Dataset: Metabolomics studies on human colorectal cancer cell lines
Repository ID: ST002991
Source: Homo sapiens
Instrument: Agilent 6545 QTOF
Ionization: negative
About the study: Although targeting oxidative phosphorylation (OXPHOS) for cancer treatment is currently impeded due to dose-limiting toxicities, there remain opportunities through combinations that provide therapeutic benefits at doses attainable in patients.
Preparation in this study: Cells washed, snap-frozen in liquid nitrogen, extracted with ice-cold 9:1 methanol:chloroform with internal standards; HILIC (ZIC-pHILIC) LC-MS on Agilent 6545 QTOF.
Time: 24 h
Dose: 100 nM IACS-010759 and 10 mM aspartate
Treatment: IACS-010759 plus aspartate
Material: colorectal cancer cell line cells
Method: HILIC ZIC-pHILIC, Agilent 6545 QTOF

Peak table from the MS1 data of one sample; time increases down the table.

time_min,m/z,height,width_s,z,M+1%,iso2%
16.16,175.061,2.6e3,64,-,-,-
16.17,181.028,5.6e3,16,-,-,-
16.17,188.939,2.9e3,21,-,-,-
16.17,181.044,2.6e3,17,-,-,-
16.17,189.035,2.5e3,9,-,-,-
16.17,166.069,2.4e3,20,-,-,-
16.17,1006.999,2.4e3,43,-,-,-
16.18,310.901,6.6e3,15,1,23,-
16.18,411.088,3.4e3,24,-,-,-
16.18,347.072,2.4e3,18,-,-,-
16.19,318.116,7.5e3,21,-,-,-
16.19,157.036,4.1e3,18,-,-,-
16.19,494.993,2.0e3,6,-,-,-
16.20,173.973,6.9e3,14,-,-,-
16.20,313.951,5.2e3,16,-,-,-
16.20,292.911,4.7e3,13,-,-,-
16.20,156.946,4.2e3,14,-,-,-
16.20,122.968,3.6e3,23,-,-,-
16.20,197.022,2.6e3,22,-,-,-
16.20,125.001,2.3e3,21,-,-,-
16.21,292.891,8.5e3,14,-,-,-
16.21,192.988,3.0e3,14,-,-,-
16.21,132.923,2.8e3,19,-,-,-
16.21,391.907,2.2e3,16,-,-,-
16.21,294.898,2.2e3,18,-,-,-
16.23,313.930,1.0e4,15,-,-,-
16.23,174.957,1.0e4,16,-,-,-
16.23,155.947,6.3e3,15,-,-,-
16.23,147.030,4.7e3,57,-,-,-
16.23,155.962,3.8e3,14,-,-,-
16.23,239.157,3.4e3,58,-,-,-
16.23,336.919,2.2e3,34,-,-,-
16.24,122.984,2.2e3,18,-,-,-
16.25,339.923,7.0e3,56,-,-,-
16.26,352.097,9.1e3,5,1,26,-
16.26,136.951,6.4e3,20,-,-,-
16.26,256.095,3.7e3,20,-,-,-
16.26,351.982,2.7e3,9,-,-,-
16.27,369.992,4.6e3,10,1,23,-
16.27,344.998,2.4e3,16,-,-,-
